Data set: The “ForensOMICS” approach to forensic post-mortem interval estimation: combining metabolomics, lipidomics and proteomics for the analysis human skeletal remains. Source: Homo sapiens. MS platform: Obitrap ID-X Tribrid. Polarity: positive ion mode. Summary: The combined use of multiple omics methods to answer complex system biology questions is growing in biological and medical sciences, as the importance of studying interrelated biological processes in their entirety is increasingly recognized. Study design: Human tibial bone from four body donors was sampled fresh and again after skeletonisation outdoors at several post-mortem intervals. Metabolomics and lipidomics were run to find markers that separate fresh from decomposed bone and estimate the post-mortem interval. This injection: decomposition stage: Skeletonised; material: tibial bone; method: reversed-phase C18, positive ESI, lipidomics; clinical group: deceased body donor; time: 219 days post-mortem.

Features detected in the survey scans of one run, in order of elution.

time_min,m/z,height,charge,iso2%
5.98,637.1165,3.9e5,-,-
5.98,778.6434,3.4e5,1,-
5.98,609.4892,2.9e5,-,-
5.98,578.7488,2.5e5,-,-
5.98,378.3227,2.0e5,-,-
5.98,441.3312,1.8e5,-,-
5.99,491.3760,8.2e5,-,-
5.99,549.0638,5.0e5,-,-
5.99,578.4150,4.9e5,-,-
5.99,583.0772,4.9e5,-,-
5.99,744.5546,2.7e5,-,-
5.99,510.3675,2.7e5,-,-
5.99,550.9217,2.5e5,-,-
5.99,465.3790,2.3e5,-,-
6.00,1160.7936,2.3e5,1,-
6.01,1183.8691,2.5e5,-,-
6.02,539.5243,5.4e5,-,-
6.02,534.3888,4.3e5,-,-
6.02,740.5448,3.8e5,1,-
6.02,1184.8541,3.7e5,-,-
6.02,1157.8534,3.7e5,1,-
6.02,539.7198,3.5e5,-,-
6.02,680.8080,3.0e5,-,-
6.02,1134.7785,2.5e5,1,-
6.02,1138.8122,2.4e5,-,-
6.02,619.4409,2.2e5,-,-
6.02,881.1184,2.0e5,-,-
6.03,708.5790,7.3e5,1,14
6.03,660.5210,4.0e5,1,-
6.03,470.3522,3.7e5,-,-
6.03,967.6665,2.7e5,-,-
6.03,475.5004,2.1e5,-,-
6.04,577.7456,8.7e5,-,-
6.04,593.0904,5.3e5,-,-
6.04,504.7037,1.9e5,-,-
6.05,512.5207,2.1e5,-,-
6.07,764.6276,5.4e5,1,-
6.07,747.6014,2.9e5,1,-
6.07,721.5806,2.5e5,-,-
6.07,766.6427,2.2e5,-,-
6.09,1095.7102,2.3e5,1,-
6.10,676.4928,6.9e5,1,-
6.12,537.4891,2.6e5,1,-
6.12,926.7095,2.0e5,-,-
6.13,564.5365,8.8e5,1,-
6.13,582.5470,4.2e5,1,-
6.13,1061.7284,3.6e5,1,-
6.13,690.5325,3.4e5,1,-
6.13,419.3537,2.2e5,-,-
6.15,395.3324,2.5e5,-,-
6.16,592.4213,7.4e5,-,-
6.16,628.6157,2.8e5,-,-
6.16,762.0522,2.6e5,-,-
6.16,686.5068,2.3e5,-,-
6.16,372.2610,2.1e5,-,-
6.16,613.0969,1.9e5,-,-
6.17,519.4538,3.2e5,-,-
6.17,611.5376,2.4e5,-,-
6.19,622.4415,5.1e5,-,-
6.19,617.5992,2.3e5,1,-
6.19,932.1393,2.2e5,-,-
6.19,538.5364,2.0e5,-,-
6.19,607.9611,1.9e5,-,-
6.19,641.7789,1.9e5,-,-
6.21,384.2975,1.9e5,-,-
6.21,854.5775,1.8e5,-,-
6.25,888.6139,2.3e5,-,-
6.25,656.7894,2.2e5,-,-
6.27,539.0512,5.3e5,-,-
6.27,651.4575,4.3e5,-,-
6.27,509.7006,3.4e5,3,-
6.27,757.0378,2.8e5,-,-
6.27,572.9349,2.4e5,-,-
6.27,629.9737,2.2e5,-,-
6.27,783.5641,2.0e5,-,-
6.27,727.5298,2.0e5,-,-
6.28,535.9036,8.5e5,-,-
6.28,624.4574,7.6e5,-,-
6.28,783.5993,4.7e5,1,-
6.28,834.7060,3.4e5,-,-
6.28,924.6454,3.0e5,-,-
6.28,572.4653,3.0e5,-,-
6.28,586.4521,2.1e5,-,-
6.28,534.7224,1.9e5,-,-
6.28,602.9461,1.9e5,-,-
6.28,504.3685,1.9e5,3,-
6.28,542.5161,1.9e5,-,-
6.29,642.1139,2.0e5,-,-
6.29,1135.7433,1.9e5,-,-
6.29,801.0644,1.9e5,-,-
6.30,592.7557,6.9e5,-,-
6.30,744.2627,5.6e5,1,49
6.30,772.2938,2.8e5,1,-
6.30,910.1260,2.5e5,-,-
6.30,441.3314,2.1e5,-,-
6.30,762.6204,8.3e5,1,-
6.31,514.3773,1.9e5,-,-
6.33,668.4841,9.9e5,-,-
6.33,548.3951,9.4e5,-,-
6.33,563.4047,9.1e5,-,-
